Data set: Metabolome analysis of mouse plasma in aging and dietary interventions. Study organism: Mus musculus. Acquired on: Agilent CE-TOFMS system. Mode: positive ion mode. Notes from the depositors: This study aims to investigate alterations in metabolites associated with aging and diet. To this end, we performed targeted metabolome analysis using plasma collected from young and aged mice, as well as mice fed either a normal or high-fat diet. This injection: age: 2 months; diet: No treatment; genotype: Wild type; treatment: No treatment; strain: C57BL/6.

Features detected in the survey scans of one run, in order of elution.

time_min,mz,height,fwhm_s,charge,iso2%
22.86,153.035,6.9e3,8,-,-
22.87,66.907,3.4e3,5,-,-
22.87,122.059,2.6e3,344,-,-
22.88,83.149,2.6e3,42,-,-
22.90,425.219,6.8e3,8,-,-
22.90,68.023,4.0e3,13,-,-
22.90,64.018,2.9e3,15,-,-
22.93,93.050,3.7e3,7,-,-
22.94,297.239,3.0e3,7,-,-
22.94,64.979,2.7e3,7,-,-
22.94,67.295,2.7e3,7,-,-
22.96,107.072,3.7e3,11,-,-
22.96,64.960,2.4e3,5,-,-
22.99,153.031,7.3e3,17,-,-
22.99,84.962,3.0e3,56,-,-
23.01,93.053,3.6e3,5,-,-
23.01,67.379,2.5e3,5,-,-
23.01,195.025,2.2e3,86,-,-
23.03,135.028,3.9e3,31,-,-
23.03,165.008,2.7e3,7,-,-
23.04,297.245,3.0e3,6,-,-
23.04,67.262,2.8e3,4,-,-
23.05,87.080,2.7e3,84,-,-
23.06,66.578,4.7e3,9,-,-
23.07,97.203,2.5e3,5,-,-
23.09,84.073,2.3e3,9,-,-
23.10,66.413,6.1e3,3,-,-
23.10,107.073,3.5e3,4,-,-
23.10,67.238,2.8e3,7,-,-
23.10,87.083,2.4e3,11,-,-
23.10,64.779,2.2e3,5,-,-
23.11,101.009,2.3e3,17,-,-
23.13,297.239,2.7e3,10,-,-
23.14,153.035,7.4e3,21,-,-
23.14,93.050,3.8e3,24,-,-
23.14,135.024,3.6e3,14,-,-
23.15,116.996,5.6e3,9,-,-
23.20,129.029,7.0e3,14,-,-
23.20,67.418,2.4e3,7,-,-
23.23,66.029,9.1e3,12,-,-
23.23,425.213,6.4e3,5,-,-
23.23,116.986,3.8e3,5,-,-
23.25,425.220,6.7e3,14,-,-
23.25,429.319,2.3e3,326,-,-
23.26,107.072,3.8e3,5,-,-
23.27,67.026,3.4e3,9,-,-
23.29,67.451,2.4e3,6,-,-
23.30,68.998,5.9e3,76,-,-
23.30,182.038,3.0e3,9,-,-
23.30,122.059,2.7e3,24,-,-
23.31,153.031,7.1e3,11,-,-
23.31,425.213,6.5e3,15,-,-
23.33,66.465,5.3e3,8,-,-
23.34,66.625,4.4e3,4,-,-
23.35,135.024,3.4e3,9,-,-
23.36,162.996,3.8e3,6,-,-
23.36,67.299,2.7e3,6,-,-
23.37,66.230,8.5e3,21,-,-
23.37,67.219,2.9e3,9,-,-
23.38,203.078,2.6e3,529,-,-
23.38,164.985,2.5e3,17,-,-
23.39,129.033,6.8e3,5,-,-
23.40,107.072,3.4e3,6,-,-
23.40,64.886,2.2e3,9,-,-
23.41,425.219,6.9e3,17,-,-
23.41,66.898,3.6e3,8,-,-
23.44,135.028,3.8e3,8,-,-
23.44,165.009,2.6e3,5,-,-
23.44,267.234,2.2e3,6,-,-
23.45,68.020,3.9e3,12,-,-
23.45,93.053,3.6e3,9,-,-
23.45,64.017,3.0e3,43,-,-
23.45,67.337,2.6e3,8,-,-
23.46,66.620,4.5e3,5,-,-
23.47,153.031,7.0e3,5,-,-
23.49,297.239,3.1e3,21,-,-
23.54,385.291,2.6e3,89,-,-
23.54,164.985,2.3e3,10,-,-
23.55,137.032,2.3e3,43,-,-
23.56,69.000,4.9e3,4,-,-
23.57,66.578,4.8e3,6,-,-
23.57,67.026,3.3e3,5,-,-
23.58,116.986,4.8e3,6,-,-
23.58,93.051,4.1e3,14,-,-
23.59,311.261,4.8e3,5,-,-
23.60,66.601,4.7e3,11,-,-
23.60,165.015,3.0e3,10,-,-
23.60,87.082,2.7e3,10,-,-
23.61,153.031,6.6e3,6,-,-
23.61,425.212,6.5e3,7,-,-
23.61,107.073,3.8e3,21,-,-
23.61,97.211,2.6e3,4,-,-
23.61,267.228,2.5e3,10,-,-
23.63,68.023,3.9e3,7,-,-
23.64,129.029,6.7e3,12,-,-
23.67,164.984,2.2e3,15,-,-
23.68,165.014,2.5e3,15,-,-
23.70,107.069,4.1e3,7,-,-
23.71,135.023,2.9e3,6,-,-
23.73,129.033,6.8e3,5,-,-
23.74,93.050,3.9e3,55,-,-
23.74,67.167,3.4e3,6,-,-
23.75,385.298,2.3e3,8,-,-
23.76,116.996,4.8e3,11,-,-
23.77,129.029,7.1e3,7,-,-
23.77,66.568,4.7e3,4,-,-
23.78,64.840,2.3e3,9,-,-
23.79,66.662,4.4e3,5,-,-
23.79,297.245,2.6e3,15,-,-
23.80,161.059,3.2e3,75,-,-
23.81,66.804,3.9e3,5,-,-
23.84,66.029,8.9e3,10,-,-
23.85,65.996,9.0e3,5,-,-
23.85,116.991,6.1e3,5,-,-
23.85,66.521,5.2e3,7,-,-
23.85,84.962,3.2e3,79,-,-
23.85,83.149,2.7e3,22,-,-
23.85,87.081,2.6e3,21,-,-
23.86,66.606,4.6e3,7,-,-
23.86,66.747,4.0e3,7,-,-
23.86,84.077,2.5e3,106,-,-
23.88,67.162,3.4e3,8,-,-
23.88,182.033,2.9e3,8,-,-
23.89,66.954,3.3e3,7,-,-
23.89,267.234,2.3e3,15,-,-
23.89,67.436,2.3e3,5,-,-
23.90,67.347,2.6e3,7,-,-
23.93,66.005,8.6e3,5,-,-
23.93,161.054,2.9e3,5,-,-
23.94,107.069,3.9e3,17,-,-
23.95,66.427,5.7e3,7,-,-
23.96,68.998,5.7e3,59,-,-
23.96,297.239,2.9e3,9,-,-
23.97,66.305,7.2e3,6,-,-
23.97,66.983,3.2e3,5,-,-
23.97,64.016,3.1e3,11,-,-
23.97,165.007,2.6e3,4,-,-
23.98,116.996,5.5e3,7,-,-
23.98,101.009,2.7e3,38,-,-
23.98,385.299,2.3e3,4,1,-
23.99,66.324,6.7e3,3,-,-
24.00,64.020,2.6e3,5,-,-
24.01,51.106,2.4e3,113,-,-
24.03,66.761,4.0e3,6,-,-
24.03,165.014,2.9e3,8,-,-
24.04,153.031,8.1e3,54,-,-
24.04,68.076,2.6e3,7,-,-
24.05,162.990,4.0e3,9,-,-
24.06,68.020,4.3e3,11,-,-
24.07,97.212,2.5e3,7,-,-
24.07,164.985,2.5e3,8,-,-
24.09,66.507,5.4e3,9,-,-
24.09,64.016,3.0e3,15,-,-
24.09,67.294,2.8e3,4,-,-
24.10,122.059,2.4e3,37,-,-
24.13,182.038,3.4e3,7,-,-
24.14,162.995,4.5e3,7,-,-
24.14,297.239,2.8e3,10,-,-
24.16,64.961,2.4e3,5,-,-
24.17,66.550,5.0e3,4,-,-
24.17,116.996,4.8e3,11,-,-
24.17,457.353,3.1e3,121,-,-
24.18,67.026,3.3e3,5,-,-
24.20,67.550,2.2e3,8,-,-
24.23,377.329,3.2e3,199,-,-
24.23,197.229,2.3e3,28,-,-
24.24,66.437,5.7e3,6,-,-
24.24,267.234,2.4e3,23,-,-
24.25,66.230,8.8e3,15,-,-
24.26,425.219,7.0e3,43,-,-
24.27,66.615,4.7e3,5,-,-
24.28,107.072,4.0e3,11,-,-
24.29,129.029,6.8e3,8,-,-
24.29,385.298,2.5e3,13,1,-
24.30,83.149,2.8e3,22,-,-
24.30,64.918,2.4e3,5,-,-
24.31,162.990,4.8e3,9,-,-
24.31,66.728,4.3e3,5,-,-
24.33,66.973,3.4e3,9,-,-
24.34,66.690,4.4e3,5,-,-
24.34,67.455,2.3e3,6,-,-
24.35,64.020,3.1e3,10,-,-
24.36,162.995,4.2e3,7,-,-
24.37,66.606,4.6e3,5,-,-
24.37,66.879,3.5e3,4,-,-
24.37,67.021,3.1e3,5,-,-
24.37,385.291,2.6e3,90,-,-
24.39,66.277,7.4e3,9,-,-
24.39,68.019,4.3e3,12,-,-
24.39,67.370,2.5e3,5,-,-
24.40,66.770,4.0e3,5,-,-
24.41,153.035,7.2e3,6,-,-
24.43,425.213,6.4e3,28,-,-
24.43,297.239,2.6e3,7,-,-
24.44,66.029,8.8e3,4,-,-
24.44,68.023,4.1e3,7,-,-
24.44,64.016,2.8e3,5,-,-
24.44,83.149,2.6e3,6,-,-
24.46,66.681,4.3e3,4,-,-
24.49,67.569,2.2e3,5,-,-
